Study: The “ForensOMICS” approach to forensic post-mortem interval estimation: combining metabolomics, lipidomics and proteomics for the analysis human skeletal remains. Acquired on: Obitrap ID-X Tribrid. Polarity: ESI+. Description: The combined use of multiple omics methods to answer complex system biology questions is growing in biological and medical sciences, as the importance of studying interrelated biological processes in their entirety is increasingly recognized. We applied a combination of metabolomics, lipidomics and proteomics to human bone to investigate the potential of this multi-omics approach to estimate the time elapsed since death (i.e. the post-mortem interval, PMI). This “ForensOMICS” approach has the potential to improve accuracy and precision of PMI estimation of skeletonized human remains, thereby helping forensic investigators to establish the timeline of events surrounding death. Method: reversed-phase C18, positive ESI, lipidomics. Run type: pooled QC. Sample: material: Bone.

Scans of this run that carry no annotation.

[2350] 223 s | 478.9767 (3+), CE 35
mz = [173.4580, 133.0858, 177.1124, 221.1395, 1138.4197, 372.5257, 219.8114, 741.3669, 744.6271, 167.1790];
intensity = [100, 28, 24, 15, 13, 10, 10, 10, 9, 9];

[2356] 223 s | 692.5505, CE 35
mz = [89.0597, 184.0736, 629.4799, 609.1266, 86.0966, 165.9946, 420.3666, 216.8386, 353.9539, 109.1009];
intensity = [100, 70, 61, 56, 53, 53, 50, 49, 46, 45];

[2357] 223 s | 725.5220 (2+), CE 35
mz = [133.0860, 177.1122, 173.4557, 147.3539, 353.2177, 173.4648, 147.3650, 717.5087, 341.3424, 221.1386];
intensity = [100, 39, 33, 23, 14, 13, 13, 11, 11, 11];

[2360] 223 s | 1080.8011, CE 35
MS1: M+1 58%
mz = [133.0860, 786.2690, 727.9019, 177.1124, 731.7204, 278.2154, 588.1934, 1000.1530, 256.1613, 203.2012];
intensity = [100, 41, 38, 38, 35, 34, 32, 32, 28, 28];

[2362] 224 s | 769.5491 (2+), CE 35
mz = [133.0860, 177.1124, 769.5580, 221.1386, 173.4622, 761.5343, 341.3426, 199.1253, 761.0349, 385.3679];
intensity = [100, 45, 38, 27, 23, 18, 15, 13, 11, 11];

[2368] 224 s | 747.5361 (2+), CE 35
mz = [133.0860, 177.1123, 173.4589, 221.1387, 147.3549, 397.2437, 385.3688, 341.3427, 353.2179, 309.1913];
intensity = [100, 50, 32, 31, 15, 12, 12, 11, 11, 11];

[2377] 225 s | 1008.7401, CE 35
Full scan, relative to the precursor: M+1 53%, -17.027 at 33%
mz = [922.6323, 109.1013, 133.0861, 565.8785, 315.0134, 486.4731, 401.3773, 273.1747, 421.1131, 335.0812];
intensity = [100, 95, 88, 85, 83, 82, 82, 78, 77, 76];

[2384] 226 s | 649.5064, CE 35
mz = [133.0859, 611.4268, 89.0597, 642.2969, 139.9610, 126.9604, 147.1163, 463.3138, 195.0988, 441.3635];
intensity = [100, 99, 83, 76, 70, 65, 64, 62, 61, 55];

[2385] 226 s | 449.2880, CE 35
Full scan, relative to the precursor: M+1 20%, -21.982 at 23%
mz = [381.2990, 449.2892, 90.9767, 164.9204, 177.1272, 107.8724, 249.9594, 278.3389, 438.4706, 71.9482];
intensity = [100, 69, 36, 6, 6, 5, 5, 5, 5, 4];

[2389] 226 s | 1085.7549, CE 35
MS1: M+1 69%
mz = [1085.7551, 567.2144, 199.1509, 496.9514, 592.9030, 706.7396, 375.8006, 295.3059, 434.1651];
intensity = [100, 1, 1, 1, 1, 1, 1, 1, 1];

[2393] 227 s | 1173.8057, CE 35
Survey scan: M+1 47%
mz = [1173.8073, 621.8543, 667.9911, 368.7588, 835.4938, 271.9662, 204.9552, 231.2676, 136.1088, 251.7708];
intensity = [100, 1, 1, 1, 1, 1, 1, 1, 1, 1];

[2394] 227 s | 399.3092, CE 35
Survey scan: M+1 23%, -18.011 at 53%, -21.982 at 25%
mz = [399.3091, 296.2945, 70.9894];
intensity = [100, 2, 1];

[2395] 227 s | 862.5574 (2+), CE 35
mz = [862.5560, 1702.1167, 173.4605, 1703.1174, 844.6013, 674.5030, 580.3547, 845.6447, 679.4954, 774.5172];
intensity = [100, 14, 9, 6, 2, 2, 1, 1, 1, 1];

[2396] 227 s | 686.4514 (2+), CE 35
mz = [686.4509, 1350.9133, 1349.9108, 173.4592, 1351.9210, 493.3896, 339.2899, 413.2539, 651.4851, 133.0862];
intensity = [100, 20, 17, 5, 3, 2, 1, 1, 1, 1];

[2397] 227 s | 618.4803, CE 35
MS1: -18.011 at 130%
mz = [603.4104, 293.2125, 560.4287, 89.0599, 277.2160, 279.2319, 523.1807, 338.2390, 133.0860, 321.2446];
intensity = [100, 93, 91, 80, 69, 64, 64, 63, 63, 63];

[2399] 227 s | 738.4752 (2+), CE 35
mz = [738.4745, 1453.9578, 1437.9623, 1454.9590, 173.4577, 1438.9668, 670.4746];
intensity = [100, 14, 5, 4, 2, 2, 1];

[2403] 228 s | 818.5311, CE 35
mz = [818.5237, 184.0728, 90.9495, 800.5692, 782.5641, 90.9460, 91.0050, 133.0859, 781.8854];
intensity = [100, 6, 2, 2, 1, 1, 1, 1, 1];

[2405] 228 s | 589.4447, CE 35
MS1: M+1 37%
mz = [589.4445, 335.2198, 195.0994, 571.4322];
intensity = [100, 11, 3, 1];

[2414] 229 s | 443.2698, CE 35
mz = [341.2367, 405.3539, 323.2262, 443.2633, 443.2695, 377.3228, 275.1103, 359.2477, 397.2629];
intensity = [100, 89, 39, 20, 17, 16, 14, 13, 12];

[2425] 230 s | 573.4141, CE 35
mz = [573.4156, 233.0760, 133.0863, 89.0597, 289.1042, 555.4601, 277.2153, 307.1117, 164.0083, 472.3302];
intensity = [100, 9, 8, 8, 8, 7, 5, 5, 4, 4];

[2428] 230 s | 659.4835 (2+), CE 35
mz = [662.4654, 173.4547, 173.4643, 921.5151, 877.4916, 789.4403, 745.4150, 1278.8444, 133.0854, 1129.7727];
intensity = [100, 21, 21, 15, 13, 12, 11, 11, 11, 11];

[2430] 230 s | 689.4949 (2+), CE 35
mz = [691.5126, 691.4675, 173.4619, 184.0736, 353.2310, 435.2362, 409.2567, 503.3721, 173.4526, 519.3670];
intensity = [100, 32, 16, 5, 5, 2, 2, 2, 2, 2];

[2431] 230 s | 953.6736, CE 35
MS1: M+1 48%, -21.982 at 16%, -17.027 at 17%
mz = [953.6758, 105.9664, 105.9625, 133.0860, 689.9566, 237.2107, 445.4735, 482.3643, 280.8835, 327.2662];
intensity = [100, 3, 2, 2, 1, 1, 1, 1, 1, 1];

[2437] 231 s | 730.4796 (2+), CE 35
mz = [730.4789, 1437.9623, 1438.9663, 173.4602, 713.5681, 133.0861, 147.3527, 695.5073, 147.3615, 1114.6765];
intensity = [100, 18, 5, 3, 2, 1, 1, 1, 1, 1];

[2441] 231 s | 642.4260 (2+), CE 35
mz = [642.4254, 1261.8613, 1262.8646, 173.4615, 589.4835, 369.2286, 467.3744, 227.1280, 313.2743, 411.3484];
intensity = [100, 24, 7, 6, 5, 4, 3, 3, 3, 3];

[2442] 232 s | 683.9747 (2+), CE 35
mz = [1129.7806, 173.4558, 1173.8066, 921.5233, 877.4979, 833.4725, 1321.8801, 133.0861, 1009.5767, 666.5242];
intensity = [100, 97, 96, 95, 87, 85, 78, 76, 72, 71];

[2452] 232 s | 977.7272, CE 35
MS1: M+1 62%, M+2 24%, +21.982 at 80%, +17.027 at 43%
mz = [977.7294, 647.4890, 721.4893, 353.2318, 594.5361, 844.2972, 877.6359, 688.5355, 959.3997, 901.9028];
intensity = [100, 13, 10, 4, 1, 1, 1, 1, 1, 1];

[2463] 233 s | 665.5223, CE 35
mz = [89.0597, 86.0965, 133.0861, 217.1552, 449.3749, 339.2900, 358.6938, 245.9924];
intensity = [100, 92, 80, 76, 75, 30, 30, 29];

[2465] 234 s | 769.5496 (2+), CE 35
mz = [173.4582, 133.0859, 221.1393, 177.1126, 1087.5828, 414.6870, 1150.8944, 1004.5980, 281.7182, 769.5493];
intensity = [100, 47, 19, 17, 12, 11, 11, 11, 11, 10];

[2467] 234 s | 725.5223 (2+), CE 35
mz = [173.4643, 173.4546, 133.0862, 659.4537, 641.4400, 177.1124, 491.3758, 515.3400, 692.3912, 1184.3983];
intensity = [100, 83, 80, 60, 40, 37, 29, 26, 26, 25];
